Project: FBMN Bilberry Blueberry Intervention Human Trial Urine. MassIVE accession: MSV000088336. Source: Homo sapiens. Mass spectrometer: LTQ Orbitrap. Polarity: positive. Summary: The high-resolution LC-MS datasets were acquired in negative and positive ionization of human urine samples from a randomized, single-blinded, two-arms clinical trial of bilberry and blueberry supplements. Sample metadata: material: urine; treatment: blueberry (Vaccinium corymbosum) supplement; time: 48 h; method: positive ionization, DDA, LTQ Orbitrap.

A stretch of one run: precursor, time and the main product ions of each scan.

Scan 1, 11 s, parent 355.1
strong (>30%): 267.0 283.7 285.0 341.4
medium (5-30%): 85.3 92.2 92.2 92.2 92.3 92.3 92.3 120.2 128.8 128.8 128.8 128.9 143.0 191.8 192.4 192.4 192.5 200.5 239.5 262.8 269.0 318.1 318.3 343.2

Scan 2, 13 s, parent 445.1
strong (>30%): 283.7 341.3 429.1
medium (5-30%): 120.2 128.8 128.8 128.9 128.9 128.9 129.0 143.0 191.8 192.4 192.5 192.5 192.5 192.6 192.6 192.7 192.7 200.5 207.6 239.5 262.8 307.7 318.2 343.2 359.0

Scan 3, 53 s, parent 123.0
strong (>30%): 82.0
medium (5-30%): 53.9 53.9 53.9 54.0 54.0 54.0 54.0 54.0 54.0 69.3 69.3 69.3 85.4 92.2 92.3 100.0 120.2
weak (<5%): 53.9 70.9

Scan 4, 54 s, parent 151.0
strong (>30%): 112.0
medium (5-30%): 53.9 53.9 53.9 54.0 54.0 54.0 54.0 54.0 54.0 69.3 69.3 85.3 92.2 92.3 120.2 128.9 130.0 143.0

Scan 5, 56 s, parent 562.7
strong (>30%): 341.4 526.6
medium (5-30%): 143.0 191.8 192.4 192.4 192.5 192.5 192.6 192.7 199.7 200.5 207.6 239.5 262.7 283.7 343.2 348.9 444.7 446.7 467.1 475.0 488.7 494.7 504.6 516.7 524.6 544.7

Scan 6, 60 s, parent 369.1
strong (>30%): 256.0
medium (5-30%): 136.0 142.9 249.1
weak (<5%): 341.3

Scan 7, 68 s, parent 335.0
strong (>30%): 215.0 237.0
medium (5-30%): 85.3 92.3 92.3 92.3 92.3 128.9 143.0 173.1 192.6 192.6 200.5 283.7
weak (<5%): 92.3 92.4 128.9 129.0 142.9 192.5 192.5 192.5 192.7 207.6 262.7 275.0 296.9 318.3

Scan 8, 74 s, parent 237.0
strong (>30%): 133.0 219.0
medium (5-30%): 69.3 69.3 69.4 85.3 92.3 92.3 128.9 129.0 143.0 147.0 157.0 200.5
weak (<5%): 129.0 135.0 191.8

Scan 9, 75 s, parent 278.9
strong (>30%): 180.9
medium (5-30%): 69.3 69.3 69.3 69.3 69.3 69.3 69.4 69.4 69.4 85.3 92.3 92.3 120.2 128.9 143.0 191.8 199.0 200.5 214.1 239.5 260.9 262.7
weak (<5%): 128.9 128.9 128.9 158.9 232.1

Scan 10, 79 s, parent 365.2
strong (>30%): 185.1
medium (5-30%): 130.1 144.1 217.1 278.1 289.1 304.2 306.1 341.3
weak (<5%): 230.1 283.7

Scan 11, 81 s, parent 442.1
strong (>30%): 285.1
medium (5-30%): 283.7 309.1 322.0 327.1 341.3
weak (<5%): 192.5 200.5 262.7 343.2 424.1

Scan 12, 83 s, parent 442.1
strong (>30%): 285.1
medium (5-30%): 120.2 128.9 128.9 128.9 129.0 129.0 129.0 191.8 192.5 192.6 192.6 192.6 192.7 192.7 192.8 200.5 207.6 262.7 283.7 295.1 309.1 313.1 322.0 327.1 341.3 343.2 353.2
